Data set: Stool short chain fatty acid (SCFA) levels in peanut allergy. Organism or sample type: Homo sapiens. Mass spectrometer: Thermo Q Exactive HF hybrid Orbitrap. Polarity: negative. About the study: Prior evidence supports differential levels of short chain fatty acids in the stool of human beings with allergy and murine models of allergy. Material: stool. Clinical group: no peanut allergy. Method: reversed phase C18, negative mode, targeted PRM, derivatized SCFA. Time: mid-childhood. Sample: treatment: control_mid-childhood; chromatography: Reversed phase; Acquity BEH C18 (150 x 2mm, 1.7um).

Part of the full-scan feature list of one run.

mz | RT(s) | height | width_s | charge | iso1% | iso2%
231.0083 | 496 | 7.3e3 | 7 | - | - | -
261.8927 | 496 | 7.0e3 | 5 | - | - | -
242.8748 | 496 | 5.6e3 | 2 | - | - | -
362.9415 | 497 | 6.8e3 | 15 | - | - | -
153.0161 | 497 | 6.5e3 | 3 | - | - | -
156.8940 | 497 | 1.1e4 | 61 | - | - | -
427.0417 | 497 | 6.0e3 | 2 | - | - | -
170.9867 | 497 | 1.1e4 | 3 | - | - | -
260.0047 | 497 | 7.6e3 | 7 | - | - | -
326.0919 | 498 | 1.1e4 | 2 | - | - | -
403.8789 | 498 | 7.7e3 | 42 | - | - | -
352.9883 | 498 | 6.2e3 | 8 | - | - | -
299.0268 | 498 | 1.6e4 | 3 | - | - | -
361.0715 | 498 | 1.5e4 | 3 | - | - | -
363.0431 | 498 | 8.1e3 | 2 | - | - | -
225.9157 | 498 | 5.6e3 | 2 | - | - | -
272.8992 | 498 | 7.9e3 | 59 | - | - | -
192.8900 | 498 | 7.1e3 | 33 | - | - | -
168.9912 | 498 | 6.9e3 | 3 | - | - | -
218.9885 | 498 | 1.8e4 | 3 | - | - | -
248.0678 | 498 | 6.5e3 | 2 | - | - | -
175.0181 | 498 | 6.3e3 | 11 | - | - | -
197.0756 | 498 | 5.7e3 | 8 | - | - | -
282.9499 | 499 | 1.4e4 | 61 | - | - | -
375.0291 | 499 | 6.0e3 | 2 | - | - | -
322.9776 | 499 | 5.6e3 | 7 | - | - | -
235.8617 | 499 | 2.2e4 | 17 | - | - | -
170.9868 | 499 | 1.2e4 | 2 | - | - | -
221.9027 | 499 | 7.1e3 | 13 | - | - | -
343.0226 | 499 | 6.4e3 | 5 | - | - | -
241.8921 | 499 | 1.5e4 | 58 | - | - | -
252.9943 | 499 | 7.0e3 | 6 | - | - | -
393.0200 | 499 | 6.5e3 | 7 | - | - | -
318.8754 | 499 | 5.7e3 | 2 | - | - | -
187.8731 | 500 | 8.7e3 | 37 | - | - | -
424.8187 | 500 | 5.8e3 | 3 | - | - | -
170.9868 | 500 | 1.1e4 | 7 | - | - | -
385.1160 | 500 | 8.1e3 | 2 | - | - | -
339.1139 | 500 | 5.5e3 | 1 | - | - | -
199.8046 | 500 | 1.5e4 | 63 | - | - | -
213.1131 | 500 | 1.0e4 | 9 | - | - | -
488.8293 | 500 | 5.7e3 | 3 | - | - | -
218.9884 | 501 | 1.7e4 | 2 | - | - | -
233.9468 | 501 | 8.6e3 | 41 | - | - | -
401.1473 | 501 | 5.9e3 | 2 | - | - | -
343.8675 | 501 | 1.2e4 | 62 | - | - | -
377.0448 | 501 | 6.2e3 | 11 | - | - | -
249.9640 | 501 | 6.9e3 | 12 | - | - | -
220.9842 | 501 | 5.8e3 | 15 | - | - | -
174.9258 | 502 | 9.9e3 | 54 | - | - | -
458.2054 | 502 | 9.2e3 | 2 | - | - | -
286.9126 | 502 | 8.8e3 | 38 | - | - | -
355.8623 | 502 | 5.8e3 | 5 | - | - | -
189.8702 | 502 | 6.1e3 | 4 | - | - | -
222.8992 | 502 | 5.7e3 | 2 | - | - | -
218.9885 | 502 | 1.8e4 | 8 | - | - | -
458.1440 | 502 | 8.6e3 | 2 | - | - | -
185.0063 | 502 | 6.3e3 | 9 | - | - | -
224.9213 | 502 | 8.5e3 | 42 | - | - | -
265.8902 | 503 | 1.2e4 | 59 | - | - | -
197.0028 | 503 | 5.9e3 | 2 | - | - | -
225.9157 | 503 | 5.6e3 | 3 | - | - | -
352.1749 | 503 | 1.8e4 | 3 | - | - | -
379.1938 | 503 | 1.5e4 | 3 | - | - | -
310.9966 | 503 | 7.8e3 | 8 | - | - | -
339.9089 | 503 | 6.6e3 | 13 | - | - | -
237.0155 | 503 | 6.4e3 | 6 | - | - | -
293.0259 | 503 | 6.3e3 | 13 | - | - | -
453.2866 | 503 | 6.2e3 | 2 | - | - | -
354.1720 | 503 | 6.1e3 | 3 | - | - | -
315.1918 | 503 | 2.6e4 | 3 | - | - | -
265.9109 | 503 | 1.9e4 | 65 | - | - | -
243.9470 | 503 | 7.8e3 | 34 | - | - | -
442.2103 | 503 | 6.7e3 | 1 | - | - | -
384.1858 | 503 | 6.1e3 | 2 | - | - | -
189.8886 | 503 | 7.3e3 | 8 | - | - | -
242.0138 | 503 | 5.6e3 | 5 | - | - | -
239.0925 | 504 | 2.2e4 | 11 | - | - | -
235.9905 | 504 | 2.2e4 | 11 | - | - | -
181.0089 | 504 | 7.4e3 | 40 | - | - | -
429.8603 | 504 | 6.2e3 | 4 | - | - | -
273.0007 | 504 | 5.5e3 | 7 | - | - | -
368.1660 | 504 | 8.2e3 | 2 | - | - | -
294.0737 | 504 | 6.2e3 | 2 | - | - | -
433.8719 | 504 | 8.5e3 | 40 | - | - | -
154.9179 | 504 | 7.7e3 | 20 | - | - | -
340.0791 | 504 | 7.3e3 | 2 | - | - | -
279.0101 | 504 | 6.1e3 | 1 | - | - | -
322.1604 | 504 | 9.3e3 | 3 | - | - | -
442.8946 | 504 | 8.9e3 | 56 | - | - | -
305.9182 | 504 | 7.0e3 | 3 | - | - | -
322.9974 | 504 | 6.7e3 | 4 | - | - | -
317.8307 | 504 | 6.7e3 | 10 | - | - | -
365.1471 | 505 | 1.1e4 | 3 | - | - | -
338.0999 | 505 | 1.0e4 | 3 | - | - | -
385.9765 | 505 | 6.5e3 | 3 | - | - | -
158.8923 | 505 | 7.9e3 | 24 | - | - | -
480.1126 | 505 | 7.2e3 | 2 | - | - | -
184.8951 | 505 | 6.4e3 | 23 | - | - | -
455.0908 | 505 | 5.6e3 | 2 | - | - | -
485.1046 | 506 | 1.3e4 | 3 | - | - | -
304.9177 | 506 | 1.1e4 | 21 | - | - | -
194.9055 | 506 | 8.7e3 | 23 | - | - | -
211.8305 | 506 | 5.8e3 | 3 | - | - | -
453.0939 | 506 | 2.0e4 | 3 | - | - | -
166.9261 | 506 | 9.8e3 | 11 | - | - | -
219.9230 | 506 | 6.8e3 | 2 | - | - | -
352.8726 | 506 | 6.2e3 | 8 | - | - | -
242.8747 | 506 | 6.0e3 | 7 | - | - | -
185.0062 | 506 | 6.0e3 | 8 | - | - | -
295.0413 | 506 | 5.9e3 | 4 | - | - | -
183.0069 | 506 | 7.4e3 | 13 | - | - | -
256.8466 | 506 | 7.4e3 | 10 | - | - | -
375.0291 | 506 | 5.7e3 | 4 | - | - | -
385.1522 | 506 | 7.9e3 | 2 | - | - | -
388.1712 | 507 | 1.8e4 | 4 | - | - | -
259.8165 | 507 | 1.3e4 | 60 | - | - | -
170.9867 | 507 | 1.0e4 | 2 | - | - | -
221.8424 | 507 | 5.9e3 | 6 | - | - | -
238.0469 | 507 | 1.6e4 | 6 | - | - | -
265.1085 | 507 | 8.8e3 | 8 | - | - | -
227.0311 | 507 | 5.9e3 | 15 | - | - | -
280.0942 | 507 | 1.7e4 | 3 | - | - | -
450.1678 | 507 | 1.4e4 | 3 | - | - | -
458.2053 | 507 | 7.4e3 | 2 | - | - | -
209.9187 | 507 | 6.6e3 | 12 | - | - | -
352.0791 | 507 | 8.1e3 | 2 | - | - | -
208.0725 | 508 | 7.2e3 | 5 | - | - | -
481.0137 | 508 | 6.0e3 | 3 | - | - | -
223.2013 | 508 | 1.8e4 | 3 | - | - | -
300.0993 | 508 | 1.6e4 | 3 | - | - | -
346.1048 | 508 | 1.4e4 | 3 | - | - | -
260.0046 | 508 | 6.1e3 | 4 | - | - | -
190.9931 | 508 | 1.1e4 | 5 | - | - | -
226.9007 | 508 | 7.6e3 | 19 | - | - | -
318.8752 | 508 | 6.7e3 | 4 | - | - | -
317.0433 | 508 | 6.4e3 | 9 | - | - | -
320.9819 | 509 | 6.2e3 | 7 | - | - | -
355.8625 | 509 | 5.9e3 | 6 | - | - | -
151.0392 | 509 | 5.8e3 | 3 | - | - | -
172.8296 | 509 | 1.0e4 | 60 | - | - | -
259.9340 | 509 | 7.7e3 | 26 | - | - | -
278.9903 | 509 | 7.4e3 | 41 | - | - | -
207.8772 | 509 | 7.2e3 | 7 | - | - | -
189.8885 | 509 | 5.6e3 | 3 | - | - | -
267.8483 | 509 | 1.9e4 | 60 | - | - | -
310.1605 | 509 | 1.6e4 | 3 | - | - | -
249.0193 | 509 | 8.6e3 | 59 | - | - | -
424.8188 | 509 | 6.6e3 | 16 | - | - | -
411.0104 | 509 | 6.5e3 | 5 | - | - | -
242.9862 | 509 | 6.4e3 | 4 | - | - | -
213.8729 | 509 | 5.5e3 | 2 | - | - | -
171.0656 | 510 | 6.7e3 | 8 | - | - | -
317.8307 | 510 | 6.6e3 | 10 | - | - | -
153.0161 | 510 | 6.5e3 | 12 | - | - | -
343.1183 | 510 | 6.9e3 | 2 | - | - | -
252.9942 | 510 | 6.2e3 | 5 | - | - | -
174.9971 | 510 | 8.6e3 | 11 | - | - | -
262.9762 | 510 | 5.9e3 | 5 | - | - | -
182.9768 | 510 | 5.6e3 | 6 | - | - | -
294.1101 | 510 | 1.8e4 | 3 | - | - | -
288.9369 | 511 | 6.1e3 | 2 | - | - | -
488.8293 | 511 | 5.7e3 | 3 | - | - | -
190.9932 | 511 | 1.2e4 | 7 | - | - | -
219.8625 | 511 | 9.5e3 | 47 | - | - | -
207.0083 | 511 | 5.9e3 | 10 | - | - | -
298.1209 | 512 | 1.3e4 | 3 | - | - | -
252.1153 | 512 | 1.2e4 | 3 | - | - | -
324.0174 | 512 | 8.2e3 | 42 | - | - | -
345.0182 | 512 | 7.6e3 | 16 | - | - | -
227.0111 | 512 | 6.7e3 | 24 | - | - | -
377.0448 | 512 | 6.6e3 | 4 | - | - | -
259.8562 | 512 | 6.3e3 | 25 | - | - | -
186.9290 | 512 | 6.0e3 | 12 | - | - | -
195.8105 | 512 | 2.3e4 | 64 | - | - | -
235.9905 | 512 | 2.1e4 | 7 | - | - | -
166.0139 | 512 | 1.8e4 | 2 | - | - | -
170.9868 | 512 | 1.1e4 | 5 | - | - | -
200.9192 | 512 | 7.5e3 | 19 | - | - | -
217.0293 | 512 | 7.1e3 | 6 | - | - | -
216.0130 | 512 | 6.4e3 | 5 | - | - | -
318.8753 | 512 | 5.8e3 | 2 | - | - | -
295.8821 | 512 | 5.7e3 | 5 | - | - | -
266.9901 | 512 | 9.8e3 | 60 | - | - | -
295.0213 | 512 | 8.0e3 | 30 | - | - | -
297.0170 | 512 | 7.6e3 | 27 | - | - | -
233.0243 | 512 | 6.6e3 | 27 | - | - | -
214.0484 | 512 | 5.9e3 | 8 | - | - | -
225.9156 | 512 | 5.7e3 | 3 | - | - | -
242.8747 | 512 | 5.6e3 | 4 | - | - | -
170.8326 | 512 | 2.0e4 | 44 | - | - | -
203.8441 | 512 | 1.1e4 | 59 | - | - | -
229.9373 | 512 | 6.2e3 | 3 | - | - | -
217.0092 | 512 | 5.8e3 | 4 | - | - | -
173.8286 | 513 | 2.6e4 | 58 | - | - | -
252.9943 | 513 | 6.8e3 | 6 | - | - | -
213.1130 | 513 | 6.5e3 | 4 | - | - | -
243.0094 | 513 | 6.2e3 | 2 | - | - | -
405.0010 | 513 | 5.9e3 | 2 | - | - | -
325.9015 | 513 | 7.3e3 | 20 | - | - | -
